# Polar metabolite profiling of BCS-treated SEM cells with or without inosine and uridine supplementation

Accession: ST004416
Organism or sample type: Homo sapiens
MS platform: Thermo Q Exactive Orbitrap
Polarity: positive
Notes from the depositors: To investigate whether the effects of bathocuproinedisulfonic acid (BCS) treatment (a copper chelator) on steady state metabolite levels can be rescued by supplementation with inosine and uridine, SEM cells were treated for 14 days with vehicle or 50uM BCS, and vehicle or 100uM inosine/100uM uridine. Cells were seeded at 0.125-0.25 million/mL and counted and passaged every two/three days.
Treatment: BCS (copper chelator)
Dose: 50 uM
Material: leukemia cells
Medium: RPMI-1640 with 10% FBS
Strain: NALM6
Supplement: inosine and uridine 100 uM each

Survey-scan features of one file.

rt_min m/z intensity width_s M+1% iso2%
8.93 388.998 1.7e5 8 - -
8.93 475.047 1.6e5 9 - -
8.93 246.061 1.4e5 9 - -
8.93 278.124 1.4e5 17 - -
8.93 297.042 1.3e5 7 - -
8.93 352.024 1.2e5 9 - -
8.95 148.052 3.0e5 17 - -
8.95 329.061 2.9e5 22 - -
8.95 238.092 2.3e5 35 - -
8.95 213.160 1.3e5 11 - -
8.95 216.985 1.2e5 18 - -
8.95 626.036 1.2e5 7 - -
8.97 463.088 6.7e5 18 - -
8.97 148.055 6.6e5 10 - -
8.97 130.045 4.5e5 17 - -
8.97 460.203 2.9e5 58 - -
8.97 263.002 2.1e5 23 - -
8.97 331.065 2.1e5 26 - -
8.97 436.108 1.8e5 9 - -
8.97 199.144 1.7e5 36 - -
8.97 234.077 1.0e5 10 - -
8.99 302.086 8.6e5 16 13 -
8.99 150.027 1.8e5 64 - -
8.99 247.128 1.5e5 9 - -
8.99 337.079 1.4e5 17 - -
8.99 395.995 1.2e5 10 - -
9.01 325.043 6.3e5 15 - -
9.01 97.028 2.4e5 11 - -
9.01 208.170 1.7e5 12 - -
9.01 504.092 1.2e5 11 - -
9.01 100.039 1.1e5 8 - -
9.03 205.082 7.4e5 15 - -
9.03 130.045 4.7e5 21 - -
9.03 301.053 3.0e5 45 - -
9.03 298.039 2.2e5 9 - -
9.03 277.150 1.9e5 12 - -
9.03 198.185 1.9e5 58 - -
9.03 491.032 1.4e5 17 - -
9.03 315.058 1.4e5 9 - -
9.03 450.005 1.4e5 10 - -
9.03 71.939 1.3e5 22 - -
9.03 368.081 9.3e4 12 - -
9.05 170.117 2.0e5 149 - -
9.05 405.069 1.7e5 14 - -
9.05 383.038 1.6e5 7 - -
9.05 134.081 1.5e5 20 - -
9.05 524.106 1.3e5 9 - -
9.05 81.045 1.1e5 9 - -
9.07 243.050 2.5e5 47 - -
9.07 350.088 2.2e5 10 - -
9.07 166.063 2.1e5 16 - -
9.07 164.143 2.0e5 37 - -
9.07 273.119 2.0e5 15 - -
9.07 245.194 1.8e5 23 - -
9.07 602.156 1.5e5 23 - -
9.09 335.058 4.0e5 20 - -
9.09 410.373 1.5e5 16 - -
9.10 461.358 8.9e5 352 - -
9.10 260.053 4.6e5 13 - -
9.10 625.114 3.4e5 15 - -
9.10 703.573 2.7e5 67 - -
9.10 190.071 2.6e5 60 - -
9.10 354.336 2.4e5 91 - -
9.10 412.089 2.3e5 17 - -
9.10 422.035 2.1e5 14 - -
9.10 308.097 2.1e5 51 - -
9.10 532.385 2.1e5 96 - -
9.10 620.435 2.1e5 87 - -
9.10 812.613 1.7e5 14 - -
9.10 422.337 1.5e5 22 - -
9.10 526.431 1.3e5 84 - -
9.12 138.055 1.1e6 18 - -
9.12 195.123 5.8e5 200 - -
9.12 615.153 5.7e5 15 28 -
9.12 630.069 5.1e5 13 - -
9.12 320.108 5.1e5 15 - -
9.12 457.303 3.3e5 269 - -
9.12 405.009 3.2e5 13 - -
9.12 450.018 3.1e5 16 - -
9.12 965.098 2.7e5 13 - -
9.12 664.460 2.3e5 131 - -
9.12 172.072 1.8e5 17 - -
9.12 277.055 1.6e5 30 - -
9.12 746.567 1.6e5 62 - -
9.12 323.060 1.4e5 18 - -
9.12 708.487 1.3e5 17 - -
9.14 131.162 3.1e5 124 - -
9.14 290.268 1.2e5 10 - -
9.14 184.047 1.1e5 8 - -
9.14 358.367 9.1e4 5 - -
9.16 761.586 9.9e5 83 - -
9.16 324.058 4.0e5 15 - -
9.16 97.028 2.9e5 10 - -
9.16 270.102 2.6e5 155 - -
9.16 735.571 2.0e5 76 - -
9.16 166.014 1.9e5 16 - -
9.16 271.044 1.9e5 18 - -
9.16 305.145 1.9e5 12 - -
9.16 205.090 1.8e5 15 - -
9.16 171.005 1.7e5 12 - -
